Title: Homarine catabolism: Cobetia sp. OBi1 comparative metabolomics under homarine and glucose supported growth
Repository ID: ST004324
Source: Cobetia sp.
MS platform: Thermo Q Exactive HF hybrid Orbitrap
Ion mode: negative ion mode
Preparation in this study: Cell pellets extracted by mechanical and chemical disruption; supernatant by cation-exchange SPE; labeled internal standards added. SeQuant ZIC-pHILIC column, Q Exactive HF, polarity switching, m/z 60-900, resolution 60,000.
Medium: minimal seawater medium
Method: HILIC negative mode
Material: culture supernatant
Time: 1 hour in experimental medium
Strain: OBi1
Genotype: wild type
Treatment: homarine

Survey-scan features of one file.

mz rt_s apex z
184.063 1181 9.8e4 -
191.057 1181 8.9e4 -
141.030 1181 6.7e4 -
191.093 1181 5.5e4 -
206.163 1182 8.1e4 -
240.946 1182 6.9e4 -
198.023 1182 4.6e4 -
98.035 1183 8.8e4 -
102.019 1184 5.7e4 -
90.009 1186 2.8e5 -
115.014 1186 7.3e4 -
156.041 1186 4.6e4 -
61.017 1187 1.8e5 -
228.051 1187 5.8e4 -
182.955 1187 4.9e4 -
136.948 1187 4.6e4 -
93.019 1187 4.3e4 -
185.010 1188 7.0e4 -
146.024 1189 5.9e4 -
82.960 1190 5.9e4 -
88.003 1191 2.2e5 -
158.016 1191 1.0e5 -
61.036 1191 9.1e4 -
196.063 1191 7.7e4 -
250.948 1192 8.1e4 -
191.975 1192 6.9e4 -
119.061 1193 9.0e4 -
113.024 1193 6.3e4 -
243.100 1193 6.3e4 -
115.029 1194 1.0e5 -
173.977 1194 7.9e4 -
102.055 1195 9.7e4 -
68.024 1195 7.5e4 -
211.278 1196 1.4e5 -
157.011 1196 1.4e5 -
148.113 1196 1.1e5 -
154.959 1196 5.8e4 -
137.035 1197 2.6e5 -
146.035 1197 2.2e5 -
144.056 1197 2.1e5 -
146.072 1197 1.8e5 -
188.057 1197 1.7e5 -
104.024 1197 1.5e5 -
84.019 1197 1.5e5 -
179.057 1197 1.5e5 -
228.089 1197 1.4e5 -
161.083 1197 1.3e5 -
89.013 1197 1.2e5 -
162.030 1197 1.2e5 -
126.030 1197 1.1e5 -
158.047 1197 1.1e5 -
156.056 1197 1.1e5 -
210.079 1197 1.1e5 -
204.089 1197 1.0e5 -
158.035 1197 9.2e4 -
200.058 1197 9.2e4 -
147.031 1197 9.1e4 -
73.016 1197 8.8e4 -
162.078 1197 8.5e4 -
226.074 1197 8.2e4 -
230.105 1197 7.8e4 -
207.089 1197 7.0e4 -
144.975 1197 5.9e4 -
61.005 1197 5.6e4 -
175.062 1198 4.2e5 -
61.001 1198 4.1e5 -
123.055 1198 4.0e5 -
108.019 1198 3.9e5 -
98.024 1198 3.3e5 -
125.035 1198 3.3e5 -
147.067 1198 3.0e5 -
99.019 1198 3.0e5 -
149.046 1198 3.0e5 -
65.997 1198 2.8e5 -
67.029 1198 2.6e5 -
69.008 1198 2.4e5 -
138.067 1198 2.3e5 -
160.051 1198 2.2e5 -
190.073 1198 2.1e5 -
166.062 1198 2.0e5 -
133.040 1198 2.0e5 -
135.056 1198 2.0e5 -
76.003 1198 1.9e5 -
150.030 1198 1.7e5 -
98.035 1198 1.3e5 -
165.078 1198 1.2e5 -
72.992 1198 1.2e5 -
227.115 1198 1.2e5 -
191.094 1198 1.1e5 -
79.029 1198 9.2e4 -
283.630 1198 9.1e4 -
137.046 1198 8.9e4 -
172.051 1198 7.7e4 -
190.062 1198 6.3e4 -
123.988 1198 5.5e4 -
110.035 1198 3.9e5 -
210.060 1198 3.8e5 -
108.056 1198 1.3e5 -
94.004 1198 1.2e5 -
160.062 1198 1.2e5 -
71.013 1198 1.0e5 -
174.078 1198 8.2e4 -
156.041 1198 8.0e4 -
168.077 1198 7.4e4 -
140.965 1199 3.0e5 -
93.008 1199 2.7e5 -
135.030 1199 1.2e5 -
219.175 1199 7.0e4 -
76.990 1200 2.7e5 -
111.936 1200 9.6e4 -
61.017 1202 1.8e5 -
135.035 1202 7.3e4 -
93.034 1203 3.8e5 -
116.024 1203 2.0e5 -
164.046 1203 1.7e5 -
178.062 1203 1.2e5 -
151.051 1203 9.3e4 -
170.028 1203 8.7e4 -
165.041 1203 8.5e4 -
214.934 1203 8.4e4 -
103.039 1203 8.2e4 -
122.967 1203 7.2e4 -
123.920 1203 5.9e4 -
159.067 1204 3.9e5 -
162.067 1204 3.6e5 -
189.078 1204 3.1e5 -
161.046 1204 2.8e5 -
173.047 1204 2.8e5 -
177.078 1204 2.6e5 -
187.062 1204 2.5e5 -
198.078 1204 2.3e5 -
76.987 1204 2.2e5 -
173.083 1204 2.1e5 -
202.073 1204 2.1e5 -
172.062 1204 1.9e5 -
134.072 1204 1.9e5 -
94.029 1204 1.8e5 -
140.046 1204 1.7e5 -
120.019 1204 1.7e5 -
201.078 1204 1.6e5 -
112.998 1204 1.6e5 -
139.051 1204 1.5e5 -
138.030 1204 1.5e5 -
225.089 1204 1.4e5 -
159.030 1204 1.3e5 -
123.019 1204 1.3e5 -
183.067 1204 1.1e5 -
151.062 1204 1.1e5 -
203.094 1204 1.1e5 -
174.067 1204 1.1e5 -
176.046 1204 1.1e5 -
199.062 1204 1.1e5 -
176.057 1204 1.0e5 -
119.035 1204 8.1e4 -
135.067 1204 8.1e4 -
61.027 1204 7.9e4 -
158.047 1205 1.1e5 -
173.977 1205 7.3e4 -
127.014 1205 6.8e4 -
88.039 1205 5.2e4 -
182.955 1205 4.8e4 -
101.035 1206 8.5e4 -
142.040 1206 8.2e4 -
124.010 1206 5.8e4 -
101.060 1207 1.9e5 -
152.035 1207 8.3e4 -
99.008 1207 7.6e4 -
146.024 1207 7.0e4 -
157.011 1208 1.3e5 -
328.926 1208 7.0e4 -
95.060 1208 4.9e4 -
172.007 1209 9.4e4 -
82.960 1209 6.7e4 -
186.078 1210 3.4e5 -
164.082 1210 1.2e5 -
100.003 1210 9.9e4 -
135.019 1210 9.9e4 -
180.077 1210 8.5e4 -
61.026 1210 8.4e4 -
141.030 1210 8.3e4 -
235.122 1210 7.8e4 -
115.050 1210 7.3e4 -
265.910 1210 6.3e4 -
155.046 1211 5.0e4 -
61.036 1212 7.4e4 -
61.004 1212 6.5e4 -
139.937 1213 7.0e4 -
124.011 1213 5.1e4 -
142.962 1213 4.8e4 -
174.974 1215 1.0e5 -
162.960 1215 7.5e4 -
176.083 1215 6.7e4 -
165.041 1215 5.4e4 -
205.073 1216 1.3e5 -
115.014 1216 1.1e5 -
203.094 1216 9.6e4 -
132.020 1216 9.1e4 -
177.041 1216 9.0e4 -
127.014 1216 7.2e4 -
124.040 1216 6.0e4 -
